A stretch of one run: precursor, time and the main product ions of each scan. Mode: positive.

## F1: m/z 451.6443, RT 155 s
very strong [above 50% of base peak]: 204.088 | medium [5-20%]: 97.028, 205.091, 130.051, 168.065, 214.069 | weak [below 5%]: 178.046, 196.062, 242.063, 98.034

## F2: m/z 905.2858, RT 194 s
very strong [above 50% of base peak]: 905.288 | strong [20-50%]: 903.272 | weak [below 5%]: 156.082, 441.066, 649.212

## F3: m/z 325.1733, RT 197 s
very strong [above 50% of base peak]: 164.071 | strong [20-50%]: 136.076 | medium [5-20%]: 182.082, 124.077, 323.146, 165.075, 183.087, 323.202, 279.170, 156.080

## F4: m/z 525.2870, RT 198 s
very strong [above 50% of base peak]: 525.286 | strong [20-50%]: 317.128, 283.122, 319.142, 299.117 | medium [5-20%]: 301.135, 281.109, 281.137, 507.258, 265.107

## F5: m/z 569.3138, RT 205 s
very strong [above 50% of base peak]: 569.317 | medium [5-20%]: 167.075, 299.089, 315.137, 260.101, 325.163, 567.258, 86.095, 136.077, 193.054

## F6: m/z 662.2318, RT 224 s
very strong [above 50% of base peak]: 295.097 | strong [20-50%]: 267.102 | medium [5-20%]: 296.100, 313.108, 249.091 | weak [below 5%]: 268.106, 285.113, 253.086, 297.103, 314.111

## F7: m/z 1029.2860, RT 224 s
very strong [above 50% of base peak]: 699.175, 387.076 | strong [20-50%]: 700.178, 369.065, 388.079 | medium [5-20%]: 701.182, 370.070 | weak [below 5%]: 389.081, 343.088, 702.181

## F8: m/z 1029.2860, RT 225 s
very strong [above 50% of base peak]: 387.075, 699.175 | strong [20-50%]: 700.176, 369.065, 388.080 | medium [5-20%]: 701.182, 370.072 | weak [below 5%]: 389.082, 343.089, 375.085

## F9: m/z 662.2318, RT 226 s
very strong [above 50% of base peak]: 295.097 | strong [20-50%]: 267.102 | medium [5-20%]: 296.101, 313.107, 249.093 | weak [below 5%]: 268.106, 285.117, 253.086, 353.102, 297.102

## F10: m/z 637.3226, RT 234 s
very strong [above 50% of base peak]: 344.173 | strong [20-50%]: 637.328, 343.169, 345.178, 469.260 | medium [5-20%]: 512.240, 634.344, 633.838, 305.149, 287.139

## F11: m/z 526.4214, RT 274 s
very strong [above 50% of base peak]: 526.422 | strong [20-50%]: 331.081, 524.406 | medium [5-20%]: 199.181, 114.090, 467.388 | weak [below 5%]: 332.089, 140.142, 86.097, 315.050

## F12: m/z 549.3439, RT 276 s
very strong [above 50% of base peak]: 300.183 | strong [20-50%]: 299.177, 549.343, 301.187, 425.268 | medium [5-20%]: 424.260, 426.268 | weak [below 5%]: 547.327, 302.192, 137.057

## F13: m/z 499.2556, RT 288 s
very strong [above 50% of base peak]: 305.129, 269.105 | strong [20-50%]: 267.117, 251.096, 123.043, 295.152, 121.061, 125.095, 137.058, 181.087

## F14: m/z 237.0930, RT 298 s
very strong [above 50% of base peak]: 178.123 | strong [20-50%]: 219.078, 191.084, 144.058, 190.077 | medium [5-20%]: 148.075, 218.070, 136.113, 189.070, 179.126

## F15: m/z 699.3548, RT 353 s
very strong [above 50% of base peak]: 699.357 | medium [5-20%]: 237.108, 437.194, 123.043, 383.260, 193.087, 438.190, 137.057, 113.062, 255.115

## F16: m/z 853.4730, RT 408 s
very strong [above 50% of base peak]: 853.470 | weak [below 5%]: 851.509, 237.105, 351.182, 137.054, 267.131, 230.909, 271.116, 197.085, 95.084

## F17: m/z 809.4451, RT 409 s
very strong [above 50% of base peak]: 809.446 | medium [5-20%]: 421.229, 123.040, 197.079, 307.147, 367.169

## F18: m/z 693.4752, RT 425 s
very strong [above 50% of base peak]: 693.477 | weak [below 5%]: 211.093, 311.143, 295.153, 163.148, 691.455

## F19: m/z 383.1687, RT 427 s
very strong [above 50% of base peak]: 237.109, 339.218, 80.947, 181.087, 358.232, 137.057 | strong [20-50%]: 139.074, 355.213, 121.065, 223.093

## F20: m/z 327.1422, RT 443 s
very strong [above 50% of base peak]: 186.221, 237.106, 123.082 | strong [20-50%]: 197.081, 187.223, 267.114, 179.072, 123.042, 97.069

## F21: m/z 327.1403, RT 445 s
very strong [above 50% of base peak]: 186.221 | strong [20-50%]: 137.057 | medium [5-20%]: 121.064, 237.110, 187.224, 85.066, 125.096, 155.071

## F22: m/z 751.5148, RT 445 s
very strong [above 50% of base peak]: 751.521 | medium [5-20%]: 209.082 | weak [below 5%]: 123.043, 369.190, 425.217, 368.180, 237.108, 323.138

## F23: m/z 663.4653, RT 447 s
very strong [above 50% of base peak]: 663.465 | weak [below 5%]: 255.121, 123.041, 211.094, 197.078, 241.188, 205.159, 661.365, 271.117, 209.076

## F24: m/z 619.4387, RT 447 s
very strong [above 50% of base peak]: 619.439, 540.007 | strong [20-50%]: 477.990, 558.017 | medium [5-20%]: 393.973, 455.990, 475.995, 413.977, 415.968, 351.962

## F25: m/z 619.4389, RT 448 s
very strong [above 50% of base peak]: 619.439, 540.006 | strong [20-50%]: 558.017, 477.990 | medium [5-20%]: 475.993, 393.970, 455.989, 331.954, 415.975, 413.978

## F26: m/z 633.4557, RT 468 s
very strong [above 50% of base peak]: 633.455 | medium [5-20%]: 123.042, 197.078, 183.066, 363.183 | weak [below 5%]: 209.076, 311.145, 237.108, 181.081, 329.158

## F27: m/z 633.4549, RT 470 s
very strong [above 50% of base peak]: 633.452 | medium [5-20%]: 295.152, 631.416, 237.114, 631.468, 137.060, 181.085, 293.174, 223.099, 319.194

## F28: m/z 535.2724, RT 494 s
very strong [above 50% of base peak]: 535.271 | medium [5-20%]: 237.108, 179.065, 343.174, 137.057, 265.138, 123.044, 109.065, 181.081 | weak [below 5%]: 223.093

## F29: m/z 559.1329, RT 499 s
very strong [above 50% of base peak]: 559.130 | medium [5-20%]: 181.085, 123.043, 295.152, 237.108, 209.077, 195.096, 193.084, 90.977, 557.250

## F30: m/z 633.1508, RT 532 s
very strong [above 50% of base peak]: 633.151 | medium [5-20%]: 181.085, 123.043, 237.106, 195.099 | weak [below 5%]: 329.153, 271.118, 197.077, 239.128, 311.149

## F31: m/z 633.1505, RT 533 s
very strong [above 50% of base peak]: 633.149 | medium [5-20%]: 237.107, 123.041, 181.084, 251.124 | weak [below 5%]: 295.153, 329.163, 369.186, 357.065, 226.955

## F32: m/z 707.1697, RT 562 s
very strong [above 50% of base peak]: 707.170 | medium [5-20%]: 237.108, 123.043 | weak [below 5%]: 293.136, 200.954, 137.056, 197.080, 195.101, 357.067, 311.148

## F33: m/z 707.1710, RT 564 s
very strong [above 50% of base peak]: 707.170 | strong [20-50%]: 197.079 | medium [5-20%]: 123.043, 137.059, 181.083, 195.097, 357.068, 351.178, 138.065, 329.156

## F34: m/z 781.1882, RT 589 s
very strong [above 50% of base peak]: 781.188 | medium [5-20%]: 137.058, 123.043, 385.184, 311.152, 295.156, 237.110 | weak [below 5%]: 197.079, 351.173, 216.921

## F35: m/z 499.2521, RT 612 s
very strong [above 50% of base peak]: 237.111, 123.042 | strong [20-50%]: 181.084, 195.099, 137.059, 179.069, 295.153, 223.097, 197.080, 251.125

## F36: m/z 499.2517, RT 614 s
very strong [above 50% of base peak]: 237.110, 123.042 | strong [20-50%]: 251.126, 295.151, 195.099, 181.082, 179.069, 197.081, 497.271, 267.121

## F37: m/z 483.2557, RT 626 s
very strong [above 50% of base peak]: 237.111, 295.152, 123.041 | strong [20-50%]: 181.083, 179.068, 209.080, 195.100, 193.084, 235.130, 483.253

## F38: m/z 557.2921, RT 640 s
very strong [above 50% of base peak]: 237.110, 181.084, 123.041, 295.153, 195.098 | strong [20-50%]: 226.951, 197.081, 137.057, 251.124, 311.149

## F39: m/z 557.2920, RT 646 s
very strong [above 50% of base peak]: 123.042, 237.111, 181.082, 195.098, 137.058, 295.154 | strong [20-50%]: 223.094, 209.081, 251.126, 311.147

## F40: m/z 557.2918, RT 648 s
very strong [above 50% of base peak]: 237.111, 123.042, 181.083, 295.151, 195.098 | strong [20-50%]: 557.293, 137.058, 197.080, 309.168, 251.124

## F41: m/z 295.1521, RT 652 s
very strong [above 50% of base peak]: 179.068, 237.109 | strong [20-50%]: 235.093, 90.977, 195.097, 123.042 | medium [5-20%]: 295.151, 238.114, 180.074, 293.138

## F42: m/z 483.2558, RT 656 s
very strong [above 50% of base peak]: 237.110, 123.042 | strong [20-50%]: 295.153, 195.100, 181.084, 483.260, 179.069, 251.125, 209.078, 137.057

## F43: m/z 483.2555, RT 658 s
very strong [above 50% of base peak]: 237.109, 123.042, 295.151 | strong [20-50%]: 181.085, 193.086, 179.066, 481.244, 195.098, 209.080, 223.094

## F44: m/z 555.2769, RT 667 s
very strong [above 50% of base peak]: 123.042, 237.110, 295.153, 251.126, 181.084 | strong [20-50%]: 311.145, 235.133, 209.076, 195.099, 197.079

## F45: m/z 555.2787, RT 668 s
very strong [above 50% of base peak]: 123.042, 237.110, 295.152, 181.083, 251.126 | strong [20-50%]: 195.099, 209.078, 553.295, 311.147, 158.965

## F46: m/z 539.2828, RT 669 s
very strong [above 50% of base peak]: 282.281, 237.111, 295.153, 123.042, 181.084, 195.100 | strong [20-50%]: 251.126, 221.113, 537.261, 351.180

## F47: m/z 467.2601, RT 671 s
very strong [above 50% of base peak]: 237.110, 195.099, 235.132 | strong [20-50%]: 295.151, 123.042, 467.261, 465.249, 223.093, 181.085, 293.137

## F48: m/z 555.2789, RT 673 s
very strong [above 50% of base peak]: 237.110, 123.042, 295.153, 181.082, 195.100 | strong [20-50%]: 251.125, 193.084, 179.068, 158.965, 209.079

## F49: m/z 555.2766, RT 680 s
very strong [above 50% of base peak]: 123.042, 237.110, 181.084, 295.151 | strong [20-50%]: 251.125, 179.067, 193.084, 311.147, 235.130, 195.098

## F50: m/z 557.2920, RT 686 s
very strong [above 50% of base peak]: 181.084, 123.041, 295.152, 237.110, 195.100, 311.146, 137.057, 555.285 | strong [20-50%]: 251.125, 193.085

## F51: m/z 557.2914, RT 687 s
very strong [above 50% of base peak]: 123.042, 237.111, 195.100, 181.083, 295.154 | strong [20-50%]: 137.058, 251.127, 197.081, 209.079, 557.293

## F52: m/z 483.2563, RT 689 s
very strong [above 50% of base peak]: 237.110, 295.153, 123.042 | strong [20-50%]: 195.101, 181.084, 179.068, 235.129, 251.126, 193.083, 223.095

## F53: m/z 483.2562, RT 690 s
very strong [above 50% of base peak]: 237.110, 123.043 | strong [20-50%]: 295.152, 179.069, 195.100, 181.085, 223.095, 483.256, 193.084, 293.135

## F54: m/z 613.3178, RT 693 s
very strong [above 50% of base peak]: 237.110, 123.041, 195.099, 311.148, 209.078 | strong [20-50%]: 137.058, 197.078, 329.163, 295.151, 193.083

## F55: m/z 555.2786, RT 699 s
very strong [above 50% of base peak]: 237.110, 123.043, 195.100, 181.084, 137.057 | strong [20-50%]: 295.152, 251.126, 311.145, 235.131, 158.964

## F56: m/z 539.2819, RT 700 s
very strong [above 50% of base peak]: 237.110, 123.042, 295.150, 181.083, 179.069 | strong [20-50%]: 282.278, 193.082, 195.098, 251.124, 223.094

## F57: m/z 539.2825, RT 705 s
very strong [above 50% of base peak]: 237.110, 123.042, 295.151, 181.083 | strong [20-50%]: 537.262, 293.136, 235.131, 195.101, 351.177, 209.079

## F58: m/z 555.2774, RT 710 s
very strong [above 50% of base peak]: 237.110, 123.041, 195.101, 181.083, 179.067, 295.153 | strong [20-50%]: 311.145, 251.125, 197.081, 158.965

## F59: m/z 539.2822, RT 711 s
very strong [above 50% of base peak]: 295.152, 237.110, 195.100, 123.042, 181.083 | strong [20-50%]: 223.094, 193.083, 293.138, 353.193, 209.080

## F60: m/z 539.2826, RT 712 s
very strong [above 50% of base peak]: 237.109, 295.152, 123.042, 181.083, 195.099 | strong [20-50%]: 251.126, 539.281, 282.281, 293.135, 537.261

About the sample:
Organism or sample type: Rhinoceros unicornis
Acquired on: maXis
Preparation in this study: Fecal samples extracted with standard methanol extraction; Bruker maXis Impact QTOF, C18 reversed-phase UHPLC, positive polarity LC-MS/MS.
Study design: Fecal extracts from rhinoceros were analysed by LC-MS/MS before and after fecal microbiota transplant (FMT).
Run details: method: maXis C18 UHPLC positive; material: feces; extract: methanol
Project: SD Zoo - Rhino FMT - Maxis
Repository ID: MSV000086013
